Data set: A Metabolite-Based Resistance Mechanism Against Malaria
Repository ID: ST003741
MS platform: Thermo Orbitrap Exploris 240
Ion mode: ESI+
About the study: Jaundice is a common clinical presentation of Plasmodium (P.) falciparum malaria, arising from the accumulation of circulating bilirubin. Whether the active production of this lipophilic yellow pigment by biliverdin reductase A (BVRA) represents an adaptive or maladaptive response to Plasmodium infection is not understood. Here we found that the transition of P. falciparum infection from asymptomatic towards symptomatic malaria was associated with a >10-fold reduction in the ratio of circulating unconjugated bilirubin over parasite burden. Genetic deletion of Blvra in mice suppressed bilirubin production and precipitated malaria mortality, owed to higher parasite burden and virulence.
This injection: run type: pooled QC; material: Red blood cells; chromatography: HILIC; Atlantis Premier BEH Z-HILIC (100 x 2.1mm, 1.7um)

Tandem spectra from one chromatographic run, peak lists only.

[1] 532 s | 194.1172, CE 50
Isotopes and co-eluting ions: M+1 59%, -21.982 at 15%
• 58.065 30
• 107.049 24
• 131.955 5
• 135.044 100
• 194.117 50

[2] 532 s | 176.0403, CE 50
• 117.054 42
• 134.019 100

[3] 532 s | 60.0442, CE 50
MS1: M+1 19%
• 42.034 2
• 43.018 34
• 48.146 1
• 51.025 1
• 60.044 100

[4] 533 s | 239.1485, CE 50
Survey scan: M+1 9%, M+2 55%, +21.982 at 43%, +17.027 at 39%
• 57.109 25
• 75.241 27
• 86.098 29
• 89.060 100
• 133.085 30
• 152.379 27

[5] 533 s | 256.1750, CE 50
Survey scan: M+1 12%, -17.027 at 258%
• 50.246 100

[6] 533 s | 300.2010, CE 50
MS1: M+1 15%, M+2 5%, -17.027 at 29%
• 53.552 100
• 55.214 91
• 66.498 81
• 72.669 89
• 76.394 88
• 102.596 85
• 139.582 85
• 176.453 92
• 197.373 86
• 205.792 90
• 262.471 84

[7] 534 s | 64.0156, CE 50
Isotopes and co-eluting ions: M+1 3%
• 52.502 100

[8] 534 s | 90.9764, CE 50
• 40.713 81
• 42.679 96
• 62.287 97
• 64.266 100
• 72.014 99
• 73.837 80
• 75.670 89

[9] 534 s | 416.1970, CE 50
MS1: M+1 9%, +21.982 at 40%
• 121.062 42
• 136.048 100
• 154.058 59
• 288.736 46

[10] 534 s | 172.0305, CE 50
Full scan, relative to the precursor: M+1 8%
• 40.961 100
• 51.947 16
• 85.785 14
• 96.702 17
• 118.642 16
• 160.468 16
• 160.956 14

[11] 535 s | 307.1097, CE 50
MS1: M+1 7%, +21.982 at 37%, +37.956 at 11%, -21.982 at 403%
• 90.668 9
• 108.421 9
• 112.666 8
• 134.019 56
• 176.041 100
• 273.279 8

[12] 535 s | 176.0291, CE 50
• 58.957 13
• 86.993 29
• 134.019 100
• 158.030 18

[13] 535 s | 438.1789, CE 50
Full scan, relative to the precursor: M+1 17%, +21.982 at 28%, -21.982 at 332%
• 68.985 14
• 94.977 13
• 134.019 39
• 156.992 12
• 173.148 13
• 176.040 100
• 279.999 12
• 396.831 12

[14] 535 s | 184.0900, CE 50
• 72.081 100
• 98.096 25
• 113.108 85
• 169.067 29
• 184.092 65

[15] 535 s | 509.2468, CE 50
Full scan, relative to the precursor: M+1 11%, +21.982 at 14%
• 98.062 21
• 99.433 22
• 111.670 23
• 113.427 21
• 119.433 21
• 145.557 22
• 247.109 100
• 258.591 22
• 305.220 21

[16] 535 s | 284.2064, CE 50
• 58.803 88
• 73.215 79
• 73.804 74
• 77.967 100
• 94.192 99
• 96.540 97
• 127.677 84

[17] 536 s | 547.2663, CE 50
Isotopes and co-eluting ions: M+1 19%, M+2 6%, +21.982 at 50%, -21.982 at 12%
• 97.008 95
• 145.836 100

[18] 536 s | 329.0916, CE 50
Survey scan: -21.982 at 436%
• 134.018 52
• 176.041 100
• 268.284 10
• 324.961 9

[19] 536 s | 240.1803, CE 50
• 116.068 97
• 159.748 92
• 205.711 100

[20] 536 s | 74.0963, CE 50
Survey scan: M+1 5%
• 46.065 11
• 74.096 100

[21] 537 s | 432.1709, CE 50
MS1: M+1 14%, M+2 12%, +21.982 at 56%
• 50.113 98
• 62.899 90
• 66.419 92
• 93.208 97
• 218.318 94
• 387.705 100

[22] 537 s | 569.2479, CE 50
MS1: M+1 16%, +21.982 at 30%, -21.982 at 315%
• 66.949 74
• 70.957 73
• 176.041 100
• 197.782 73
• 202.190 72
• 225.134 92
• 281.336 82
• 343.135 93

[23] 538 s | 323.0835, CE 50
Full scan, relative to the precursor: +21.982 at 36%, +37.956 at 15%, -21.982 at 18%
• 52.033 86
• 62.081 92
• 70.199 88
• 102.753 93
• 104.381 84
• 124.500 91
• 132.460 96
• 151.462 86
• 319.401 100

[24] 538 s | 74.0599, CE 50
• 46.065 100
• 74.060 5

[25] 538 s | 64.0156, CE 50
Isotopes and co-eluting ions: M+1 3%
• 40.004 85
• 44.174 88
• 44.177 96
• 44.189 94
• 45.303 100
• 47.270 100
• 48.313 85
• 48.972 83
• 49.072 99
• 50.155 95
• 50.628 87
• 51.332 92
• 52.209 96
• 53.681 94
• 58.246 90
• 61.153 87
• 62.442 89

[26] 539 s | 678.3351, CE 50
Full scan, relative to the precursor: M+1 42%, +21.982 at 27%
• 136.048 64
• 154.058 100
• 263.927 53
• 344.042 52

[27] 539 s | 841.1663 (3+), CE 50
• 174.032 85
• 324.251 93
• 546.854 95
• 2088.556 100

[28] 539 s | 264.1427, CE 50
• 77.758 46
• 111.469 45
• 132.077 100
• 133.080 90
• 215.477 55
• 255.980 47

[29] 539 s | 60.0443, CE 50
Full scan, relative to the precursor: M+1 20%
• 40.467 1
• 42.034 3
• 43.018 35
• 53.743 1
• 60.044 100

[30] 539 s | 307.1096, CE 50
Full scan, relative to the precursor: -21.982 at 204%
• 59.626 83
• 60.929 100
• 164.342 88
• 290.309 95

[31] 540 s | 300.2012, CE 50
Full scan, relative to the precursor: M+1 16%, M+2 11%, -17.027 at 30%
• 51.839 100
• 89.060 99
• 134.878 92
• 159.764 86
• 284.732 87

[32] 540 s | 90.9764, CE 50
• 41.890 53
• 45.053 100
• 58.622 50
• 59.216 48

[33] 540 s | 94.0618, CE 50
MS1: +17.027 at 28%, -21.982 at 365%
• 46.394 9
• 47.053 100
• 52.669 10
• 80.382 9
• 81.431 10
• 85.258 9

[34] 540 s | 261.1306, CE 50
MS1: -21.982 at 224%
• 86.096 36
• 191.768 35
• 226.760 37
• 261.132 100

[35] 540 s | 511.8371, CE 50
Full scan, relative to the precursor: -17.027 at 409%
• 72.927 81
• 78.974 86
• 155.039 74
• 386.195 84
• 396.320 100

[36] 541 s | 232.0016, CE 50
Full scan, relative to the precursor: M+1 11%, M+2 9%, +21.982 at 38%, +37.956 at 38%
• 61.482 36
• 61.492 34
• 76.859 33
• 84.706 35
• 89.218 38
• 114.066 100
• 132.077 50
• 158.713 38

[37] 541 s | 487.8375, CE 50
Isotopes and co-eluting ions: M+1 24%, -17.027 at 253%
• 52.245 98
• 53.132 100
• 65.896 95
• 68.998 94
• 79.233 81
• 97.305 99
• 110.272 88
• 221.103 89
• 278.559 98

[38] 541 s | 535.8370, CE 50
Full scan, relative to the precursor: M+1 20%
• 58.351 75
• 78.706 76
• 85.029 76
• 138.986 75
• 150.500 75
• 265.820 73
• 285.472 70
• 299.600 100

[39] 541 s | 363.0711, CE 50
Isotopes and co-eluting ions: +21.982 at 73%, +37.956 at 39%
• 90.055 26
• 107.534 19
• 132.076 100
• 159.770 23
• 197.834 21

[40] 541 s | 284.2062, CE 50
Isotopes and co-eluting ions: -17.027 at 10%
• 54.476 90
• 76.126 100

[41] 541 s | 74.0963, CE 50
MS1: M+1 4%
• 46.065 11
• 74.096 100

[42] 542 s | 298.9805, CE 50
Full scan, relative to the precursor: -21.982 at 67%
• 77.970 76
• 174.206 78
• 208.013 100
• 287.188 85

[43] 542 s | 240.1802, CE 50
• 55.516 78
• 77.391 100
• 173.847 84

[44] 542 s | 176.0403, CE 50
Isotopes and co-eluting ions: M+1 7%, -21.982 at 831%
• 65.927 14
• 86.993 20
• 134.019 100
• 171.099 15
• 176.041 33

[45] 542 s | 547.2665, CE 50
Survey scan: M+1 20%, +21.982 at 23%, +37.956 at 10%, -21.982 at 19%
• 58.741 94
• 74.934 97
• 80.831 100
• 90.264 94
• 181.532 89
• 371.557 94
• 539.798 96

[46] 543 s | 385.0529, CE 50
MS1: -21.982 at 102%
• 56.978 63
• 136.048 100
• 267.921 52
• 365.436 58

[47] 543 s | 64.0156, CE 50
• 41.796 74
• 42.950 72
• 43.408 71
• 43.935 71
• 44.050 74
• 45.059 81
• 46.909 72
• 49.486 75
• 49.723 100
• 51.145 81
• 52.352 80
• 53.604 77
• 54.899 79
• 56.341 83
• 56.392 77
• 56.586 95
• 56.650 74
• 57.220 75
• 60.382 87
• 61.504 84
• 61.733 73
• 62.068 99

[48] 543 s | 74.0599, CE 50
• 46.065 100
• 74.060 6

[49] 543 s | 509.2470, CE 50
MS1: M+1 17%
• 58.462 27
• 102.843 29
• 118.852 26
• 247.109 100
• 265.645 30

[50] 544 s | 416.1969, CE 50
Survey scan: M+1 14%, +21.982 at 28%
• 136.048 82
• 148.828 24
• 154.059 100
• 163.144 28
• 323.238 32
• 358.706 27

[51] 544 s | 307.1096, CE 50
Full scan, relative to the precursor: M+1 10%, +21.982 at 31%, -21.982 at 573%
• 58.005 8
• 86.993 19
• 134.019 55
• 176.040 100

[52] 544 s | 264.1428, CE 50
• 91.058 39
• 132.077 100
• 133.081 97
• 142.853 36

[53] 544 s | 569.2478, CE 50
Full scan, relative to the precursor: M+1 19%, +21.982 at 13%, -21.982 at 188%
• 81.074 86
• 109.002 95
• 163.915 95
• 257.017 100

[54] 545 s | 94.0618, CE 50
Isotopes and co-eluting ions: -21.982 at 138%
• 46.570 6
• 47.053 100
• 68.098 6
• 94.063 10

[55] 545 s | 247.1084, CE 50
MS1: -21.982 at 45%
• 64.178 81
• 95.082 76
• 98.168 86
• 133.272 78
• 171.053 70
• 247.111 100

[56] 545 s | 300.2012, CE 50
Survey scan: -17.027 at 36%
• 94.181 89
• 101.742 93
• 122.234 100
• 172.493 76
• 188.772 76

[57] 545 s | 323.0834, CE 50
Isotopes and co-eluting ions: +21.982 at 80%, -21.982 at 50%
• 69.004 83
• 70.340 100
• 95.269 86
• 114.886 87
• 137.830 88

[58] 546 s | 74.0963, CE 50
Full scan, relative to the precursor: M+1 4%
• 46.065 11
• 74.096 100

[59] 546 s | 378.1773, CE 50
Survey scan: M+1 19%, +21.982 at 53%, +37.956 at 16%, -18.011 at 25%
• 128.878 86
• 173.104 100
• 231.134 92
• 267.205 97

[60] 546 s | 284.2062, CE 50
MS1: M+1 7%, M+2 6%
• 58.412 100
• 63.665 96
• 87.190 99
• 99.869 84
• 183.883 94
